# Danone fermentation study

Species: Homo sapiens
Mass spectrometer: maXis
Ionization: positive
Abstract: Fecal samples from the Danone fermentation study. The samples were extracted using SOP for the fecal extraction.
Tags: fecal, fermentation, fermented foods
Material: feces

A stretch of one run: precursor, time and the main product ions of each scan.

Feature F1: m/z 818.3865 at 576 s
mz,intensity
87.071,10
99.118,14
101.110,16
101.134,11
108.125,13
157.178,17
204.220,22
233.263,23
265.773,11
349.406,14
361.281,11
477.326,14
721.254,11
726.106,12
734.268,15
763.165,12
764.811,28
765.135,21
775.865,12
791.841,16
792.345,10
792.856,14
797.852,27
798.360,33
798.889,16
799.855,13
813.885,11
814.375,12
814.844,100
815.223,10
815.340,66
815.851,68
816.286,11
816.378,51
816.875,37
818.392,55

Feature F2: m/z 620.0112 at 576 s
mz,intensity
81.062,47
87.077,45
99.118,32
117.134,100
157.162,31
175.198,65
215.225,34
233.262,54
244.257,25
247.921,51
255.255,36
267.280,70
273.265,23
273.291,37
302.319,46
302.824,25
313.326,25
322.328,37
331.352,26
351.362,23
379.382,29
380.890,35
389.401,56
409.421,84
438.454,80
447.460,69
487.512,28
496.525,65
505.525,54
554.584,31
563.596,38
574.611,26
613.142,33
617.644,29
618.149,33
618.308,27

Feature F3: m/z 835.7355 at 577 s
mz,intensity
99.099,16
101.091,9
101.114,9
115.097,8
117.113,22
175.161,16
233.219,11
244.214,8
247.875,7
273.235,6
305.934,7
306.262,7
325.276,9
337.171,12
389.330,10
438.368,9
447.386,10
467.395,15
467.892,8
496.428,12
524.948,6
525.448,8
553.467,6
554.486,11
554.987,7
583.499,13
612.534,12
621.524,10
670.583,9
757.638,7
783.674,11
784.027,12
795.694,8
833.257,18
833.772,19
835.744,100

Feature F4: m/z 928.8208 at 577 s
mz,intensity
87.060,67
99.100,15
117.113,20
157.150,17
175.167,30
233.219,15
273.243,14
331.273,33
389.331,25
447.378,64
505.434,60
506.434,22
561.457,14
563.485,59
621.538,60
622.548,28
679.588,50
680.622,16
737.652,44
777.678,14
795.687,54
796.696,14
797.704,15
853.752,39
907.776,27
908.292,23
908.791,21
911.804,29
912.805,13
913.837,14
924.333,14
925.844,22
926.336,20
926.869,45
928.823,100

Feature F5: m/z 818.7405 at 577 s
mz,intensity
87.060,20
99.100,28
100.102,17
101.113,20
117.114,28
157.156,31
175.169,35
225.162,14
233.217,38
295.246,13
319.808,15
371.309,18
407.378,20
484.786,13
532.109,12
617.566,14
652.632,15
764.343,27
764.676,45
765.649,14
768.679,24
777.167,12
797.694,41
798.210,31
799.200,19
800.691,16
814.627,16
814.694,57
815.194,70
815.396,18
815.681,71
815.717,72
816.227,100
816.711,34
817.173,21
818.737,82

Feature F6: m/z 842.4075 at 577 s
mz,intensity
87.060,7
175.164,4
186.158,5
316.270,4
337.171,16
365.214,6
371.310,5
389.333,5
438.378,5
447.380,5
467.405,4
467.898,5
496.422,7
505.423,4
525.459,10
662.582,4
679.594,7
739.646,5
782.999,6
783.665,10
795.702,8
821.229,5
835.755,5
838.762,6
839.450,6
839.742,8
840.091,27
840.430,27
840.757,21
842.410,100

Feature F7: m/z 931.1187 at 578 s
mz,intensity
81.030,8
87.043,9
101.095,5
115.074,3
117.091,7
175.136,5
233.175,3
273.191,3
331.215,4
389.254,4
418.293,4
447.297,5
505.336,7
621.417,9
679.469,8
737.508,7
795.544,7
853.579,6
907.612,10
908.120,7
927.198,4
928.083,4
928.147,33
928.648,24
929.168,77
931.122,100

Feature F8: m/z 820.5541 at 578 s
mz,intensity
81.028,6
87.042,7
99.080,7
101.099,4
115.074,5
115.113,4
117.088,8
157.122,20
166.126,4
175.133,5
206.141,8
215.163,7
233.173,12
264.187,5
264.851,4
293.169,4
293.194,4
319.183,4
331.249,4
341.201,6
359.186,4
429.281,4
590.948,4
627.835,4
651.490,6
652.509,4
658.523,4
763.857,6
797.561,11
798.054,10
816.569,4
817.576,4
817.620,9
818.073,18
818.580,29
820.555,100

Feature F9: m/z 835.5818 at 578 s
mz,intensity
81.031,6
99.079,13
115.077,5
117.091,23
157.103,8
159.131,5
165.119,4
175.132,6
186.126,7
215.147,10
233.176,5
267.184,5
325.218,5
337.105,5
364.252,7
370.259,5
409.766,5
447.297,10
496.333,5
505.333,7
525.356,12
554.371,5
563.385,5
583.399,7
603.411,5
612.416,7
621.420,7
641.439,5
679.461,4
699.479,5
737.491,9
783.183,9
783.530,6
833.094,12
833.616,13
835.577,100

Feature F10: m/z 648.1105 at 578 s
mz,intensity
99.079,7
117.094,4
337.059,6
337.105,100
338.107,12
438.282,6
646.439,7
648.107,62

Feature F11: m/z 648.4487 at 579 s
mz,intensity
115.077,5
331.213,5
337.106,100
338.106,8
646.451,7
646.931,6
648.443,53

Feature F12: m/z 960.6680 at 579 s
mz,intensity
87.044,4
117.094,4
175.131,4
190.899,3
233.174,4
281.179,4
337.102,16
338.105,3
365.136,3
503.321,3
505.326,4
515.286,3
563.372,3
587.196,3
619.407,5
621.409,4
623.478,3
737.506,3
792.596,26
793.613,10
795.501,3
854.570,3
873.082,5
873.596,4
930.621,3
931.121,4
956.658,3
957.178,5
957.324,5
957.693,7
958.010,3
958.180,12
958.637,5
958.695,21
958.885,3
960.664,100

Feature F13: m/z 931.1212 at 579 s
mz,intensity
87.044,8
101.096,1
175.131,3
215.147,2
293.199,1
389.246,2
447.290,3
505.336,3
563.380,2
621.421,2
679.454,2
737.502,2
795.538,1
907.616,7
908.126,6
908.615,4
909.121,2
926.659,2
927.182,2
928.015,2
928.145,27
928.644,31
929.028,1
929.161,28
929.320,1
931.122,100

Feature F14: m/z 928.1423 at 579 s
mz,intensity
81.032,34
87.044,66
117.091,14
145.088,9
203.127,13
215.156,8
261.173,9
389.248,11
418.292,10
429.277,8
447.294,18
505.344,9
533.335,11
563.377,24
619.415,7
621.419,21
632.407,7
649.413,12
679.453,20
680.469,16
737.506,11
795.544,11
843.547,10
853.592,16
878.588,11
907.617,43
908.116,56
908.622,42
909.137,20
920.665,9
924.014,8
925.664,14
926.162,23
928.142,100

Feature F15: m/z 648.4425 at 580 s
mz,intensity
117.089,5
157.127,4
337.104,100
338.111,11
646.431,4
648.441,71

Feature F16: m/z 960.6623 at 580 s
mz,intensity
81.031,3
99.080,2
117.090,4
175.133,2
244.171,2
331.209,2
337.108,3
418.295,2
445.276,2
505.327,2
561.352,2
619.410,2
679.445,2
737.500,5
778.544,2
792.589,9
792.655,2
793.500,3
793.596,3
795.548,2
852.572,2
872.587,2
873.077,4
873.595,3
873.635,2
874.112,2
911.684,2
931.637,3
932.139,3
957.173,4
957.695,5
958.189,10
958.328,5
958.477,2
958.681,13
960.666,100

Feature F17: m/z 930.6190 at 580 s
mz,intensity
81.031,2
87.045,12
99.082,1
117.091,5
145.089,1
157.121,2
229.142,1
258.160,2
371.240,2
505.329,1
563.383,1
679.477,1
737.500,3
853.590,1
879.107,1
907.611,6
908.120,7
908.619,4
909.118,2
926.678,2
927.678,2
928.140,27
928.645,32
930.620,100

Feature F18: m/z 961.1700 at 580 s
mz,intensity
87.042,4
117.095,3
157.121,3
175.134,2
302.211,2
329.197,2
337.104,4
389.246,2
447.296,2
447.329,3
505.339,3
563.383,2
619.407,2
621.422,4
622.421,2
679.465,3
737.503,3
793.575,3
795.555,3
796.545,2
853.584,3
854.600,2
911.641,2
931.138,2
931.632,2
932.168,2
957.151,3
957.295,2
957.669,4
957.887,2
958.188,13
958.696,15
959.076,2
959.191,7
959.662,30
961.170,100

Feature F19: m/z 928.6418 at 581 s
mz,intensity
81.031,8
87.044,62
115.077,8
117.093,9
175.133,8
203.131,8
233.175,11
258.166,7
389.256,13
417.249,7
505.330,10
533.323,10
587.532,7
589.015,6
621.431,15
679.461,6
680.466,6
707.478,6
795.559,6
844.056,11
844.589,8
879.087,9
907.615,55
908.118,37
908.620,19
909.126,29
925.674,11
926.166,23
926.660,10
926.697,15
928.645,100

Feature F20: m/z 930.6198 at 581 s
mz,intensity
81.030,2
87.044,7
88.046,2
101.092,1
203.128,2
287.186,2
313.201,2
475.287,1
533.335,2
878.601,1
879.098,2
907.618,8
908.122,9
908.614,5
926.155,2
926.680,3
927.169,1
928.142,29
928.644,34
928.965,1
929.052,2
930.622,100

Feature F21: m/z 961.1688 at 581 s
mz,intensity
115.073,2
117.091,3
175.133,4
189.096,1
337.102,1
388.265,1
447.295,3
563.376,5
621.419,3
622.422,2
678.451,1
679.453,2
737.500,3
793.529,1
793.615,1
794.540,1
795.554,2
853.582,2
854.594,1
911.620,1
921.604,2
931.116,1
931.644,2
949.674,1
950.190,2
957.174,3
957.327,1
957.672,4
958.112,2
958.189,19
958.434,1
958.699,13
959.196,12
959.502,2
959.665,22
961.166,100

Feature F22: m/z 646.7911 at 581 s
mz,intensity
81.031,26
101.096,9
115.076,13
117.091,24
175.134,18
186.126,26
215.147,13
233.173,21
248.146,14
267.180,11
267.850,15
273.185,17
305.871,18
306.211,16
337.105,100
338.105,15
389.256,25
438.287,15
467.804,9
496.326,13
505.338,12
563.383,15
622.419,11
646.796,15

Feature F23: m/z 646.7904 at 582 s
mz,intensity
99.081,21
101.097,10
117.091,16
157.120,14
175.132,29
186.124,36
215.145,18
233.175,20
244.165,18
247.830,10
267.181,18
273.188,21
286.859,10
302.211,16
305.871,11
306.215,14
325.220,13
337.106,100
338.111,9
344.901,12
371.241,10
389.274,14
438.291,13
447.293,16
496.337,10
505.343,14
646.795,16

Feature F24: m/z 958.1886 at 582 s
mz,intensity
99.080,15
117.089,12
157.102,8
175.132,25
186.118,8
233.179,11
313.195,9
331.214,9
389.253,9
398.273,8
447.290,15
503.328,8
505.337,14
506.333,8
563.374,24
564.382,13
619.409,14
621.416,16
622.423,12
677.428,8
679.462,26
735.481,8
737.492,13
738.517,12
794.533,8
795.538,18
796.552,12
842.250,10
853.588,17
854.584,9
873.588,12
911.638,10
956.206,9
956.631,8
958.193,100

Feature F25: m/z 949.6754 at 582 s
mz,intensity
81.032,14
87.042,11
101.095,12
115.075,21
117.091,48
118.095,9
157.117,13
175.133,42
186.121,9
215.148,16
233.182,18
273.185,44
292.218,9
302.206,13
330.220,10
331.222,18
365.147,9
447.286,11
447.313,12
505.337,20
506.337,12
563.388,16
621.410,16
621.935,9
679.464,19
735.493,9
737.495,10
738.529,9
793.525,8
795.537,16
853.577,16
945.640,100
946.144,99
946.649,71
947.153,27
947.672,23

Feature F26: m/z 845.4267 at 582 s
mz,intensity
87.044,7
337.105,6
338.111,5
677.507,27
678.518,17
679.524,8
680.621,5
681.547,7
808.001,4
841.581,55
841.916,100
842.082,5
842.250,92
842.587,35
842.926,21
843.265,7
843.549,28

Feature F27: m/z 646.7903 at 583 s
mz,intensity
81.031,12
99.080,20
101.093,15
117.089,47
157.103,19
175.134,23
186.125,24
215.146,22
233.174,14
244.164,12
247.829,21
248.167,11
267.177,29
273.186,15
325.221,12
337.106,100
344.902,13
380.247,14
438.285,14
447.291,16
467.303,15
496.334,20
563.383,21
621.420,23
640.782,16
641.113,12
646.792,31

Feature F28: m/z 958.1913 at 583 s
mz,intensity
87.045,7
99.081,8
117.089,15
157.123,16
175.136,10
215.146,7
273.192,6
337.106,8
387.236,8
447.294,19
505.343,9
531.344,6
563.380,16
564.387,9
621.415,15
679.456,22
680.474,9
737.388,7
737.503,28
738.514,7
795.542,18
796.552,13
853.594,16
854.591,11
872.577,8
899.599,6
911.643,12
912.647,7
955.718,15
956.215,17
958.190,100

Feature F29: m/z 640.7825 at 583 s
mz,intensity
81.031,42
117.091,28
186.125,18
215.148,17
233.174,22
247.827,20
248.165,14
267.173,28
273.185,18
302.203,16
305.872,15
313.198,13
314.208,13
325.198,28
331.212,15
337.103,32
351.225,14
380.247,13
389.248,19
409.262,15
438.290,22
438.788,13
447.299,27
466.296,15
495.320,13
505.333,20
545.387,12
563.366,13
621.425,21
637.169,15
637.478,13
637.770,13
638.091,53
638.431,100
638.759,35
639.106,16

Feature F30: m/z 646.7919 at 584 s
mz,intensity
81.031,17
99.082,13
117.091,36
157.123,14
175.131,24
186.124,30
215.145,25
244.165,19
247.831,32
248.166,21
267.178,24
273.190,24
286.861,17
302.211,17
305.873,35
306.209,14
325.224,15
331.217,14
337.106,100
344.901,17
389.250,19
438.290,16
447.293,21
467.309,15
467.814,13
505.337,21
621.419,35
646.794,20
